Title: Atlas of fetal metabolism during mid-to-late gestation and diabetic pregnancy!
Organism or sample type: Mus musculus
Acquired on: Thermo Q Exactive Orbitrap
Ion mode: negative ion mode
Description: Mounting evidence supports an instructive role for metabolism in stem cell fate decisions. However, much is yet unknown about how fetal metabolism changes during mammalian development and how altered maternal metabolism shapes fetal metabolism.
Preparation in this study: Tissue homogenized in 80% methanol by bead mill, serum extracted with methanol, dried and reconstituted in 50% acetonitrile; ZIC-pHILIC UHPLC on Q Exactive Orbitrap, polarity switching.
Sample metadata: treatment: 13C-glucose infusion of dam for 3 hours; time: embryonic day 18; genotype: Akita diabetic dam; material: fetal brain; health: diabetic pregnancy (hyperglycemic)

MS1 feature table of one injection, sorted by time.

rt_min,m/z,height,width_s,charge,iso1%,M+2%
23.05,234.1490,1.3e4,27,-,-,-
23.05,420.8528,1.2e4,62,-,-,-
23.05,176.8421,1.1e4,17,-,-,-
23.11,183.0267,8.5e4,44,-,-,-
23.11,191.0183,5.5e4,66,-,-,-
23.11,205.1585,4.6e4,24,-,-,-
23.11,484.8780,3.1e4,38,-,-,-
23.11,233.1900,2.8e4,17,-,-,-
23.11,105.9344,2.7e4,34,-,-,-
23.11,123.9006,2.4e4,66,-,-,-
23.11,163.1112,2.1e4,14,-,-,-
23.11,158.9103,2.1e4,28,-,-,-
23.11,133.0643,1.7e4,34,-,-,-
23.11,127.9467,1.6e4,52,-,-,-
23.11,193.0250,1.0e4,28,-,-,-
23.11,107.9327,1.0e4,20,-,-,-
23.16,182.8967,9.5e4,20,-,-,-
23.16,411.0884,8.7e4,59,-,-,-
23.16,248.9723,4.5e4,17,-,-,-
23.16,184.8925,2.9e4,34,-,-,-
23.16,160.9101,2.3e4,27,-,-,-
23.16,116.9329,2.2e4,113,-,-,-
23.16,94.9544,2.0e4,51,-,-,-
23.16,510.8744,1.6e4,52,-,-,-
23.16,167.0523,1.4e4,58,-,-,-
23.16,165.9959,1.4e4,144,-,-,-
23.16,94.9756,1.4e4,44,-,-,-
23.16,166.0600,1.2e4,39,-,-,-
23.23,343.0622,5.6e4,59,-,-,-
23.23,120.0440,3.1e4,31,-,-,-
23.23,376.8896,1.0e4,107,-,-,-
23.28,182.9964,4.5e4,28,-,-,-
23.28,185.0289,2.0e4,25,-,-,-
23.28,95.0045,1.4e4,25,-,-,-
23.28,126.9035,1.3e4,117,-,-,-
23.28,489.0652,1.1e4,21,-,-,-
23.28,192.0217,1.1e4,38,-,-,-
23.34,182.9796,4.4e4,42,-,-,-
23.34,412.0898,1.4e4,53,-,-,-
23.34,458.8378,1.2e4,42,-,-,-
23.40,186.5167,1.8e4,60,-,-,-
23.40,380.8611,1.5e4,49,-,-,-
23.46,140.0103,1.1e4,67,-,-,-
23.46,540.8298,1.0e4,89,-,-,-
23.52,184.9365,6.1e4,53,-,-,-
23.52,184.9870,4.4e4,59,-,-,-
23.52,124.0058,2.2e4,124,-,-,-
23.52,83.0236,1.1e4,39,-,-,-
23.52,132.0287,1.1e4,479,-,-,-
23.58,114.9348,4.3e4,138,-,-,-
23.58,94.9825,1.4e4,56,-,-,-
23.63,306.0756,1.6e4,100,-,-,-
23.63,436.8559,1.5e4,63,-,-,-
23.63,396.8637,1.3e4,138,-,-,-
23.69,336.8974,1.0e5,177,1,25,16
23.69,335.9011,2.9e4,142,-,-,-
23.69,414.8744,1.7e4,96,-,-,-
23.69,398.0197,1.5e4,146,-,-,-
23.69,166.0599,1.3e4,46,-,-,-
23.69,374.0425,1.1e4,107,-,-,-
23.75,94.9890,2.5e4,79,-,-,-
23.75,79.9555,2.2e4,72,-,-,-
23.81,184.9513,3.7e4,102,-,-,-
23.81,200.9106,1.1e4,110,-,-,-
23.87,186.9322,2.0e4,124,-,-,-
23.87,136.9470,1.9e4,149,-,-,-
23.93,94.9691,2.7e4,107,-,-,-
23.99,182.9346,1.4e5,25,-,-,-
23.99,95.0035,2.1e4,47,-,-,-
23.99,166.0286,1.8e4,25,-,-,-
24.05,183.0288,1.2e5,61,-,-,-
24.05,396.0243,3.1e4,131,-,-,-
24.05,480.8632,1.4e4,107,-,-,-
24.11,137.9391,1.8e5,156,1,4,17
24.11,184.9885,4.4e4,43,-,-,-
24.11,166.0603,1.4e4,36,-,-,-
24.17,380.9044,4.1e4,167,-,-,-
24.17,166.0776,1.9e4,25,-,-,-
24.23,167.0524,1.5e4,65,-,-,-
24.23,166.0456,1.4e4,105,-,-,-
24.29,440.8708,3.3e4,129,1,29,-
24.29,469.0108,1.1e4,205,-,-,-
24.35,182.9873,1.1e5,18,-,-,-
24.35,94.9914,6.4e4,14,-,-,-
24.41,182.9959,4.0e4,36,-,-,-
24.47,182.9788,5.4e4,50,-,-,-
24.47,182.9303,4.3e4,33,-,-,-
24.47,182.9438,3.9e4,57,-,-,-
24.47,379.9078,2.5e4,132,-,-,-
24.47,169.0858,1.8e4,82,-,-,-
24.47,184.9766,1.7e4,46,-,-,-
24.47,518.8475,1.4e4,107,-,-,-
24.47,241.0711,1.1e4,104,-,-,-
24.47,112.9978,1.1e4,54,-,-,-
24.59,402.8859,1.9e4,118,-,-,-
24.65,439.8743,1.4e4,163,-,-,-
24.65,167.1064,1.3e4,93,-,-,-
24.71,381.9038,1.6e4,160,-,-,-
24.71,346.9340,1.1e4,103,-,-,-
24.83,183.0280,1.1e5,28,-,-,-
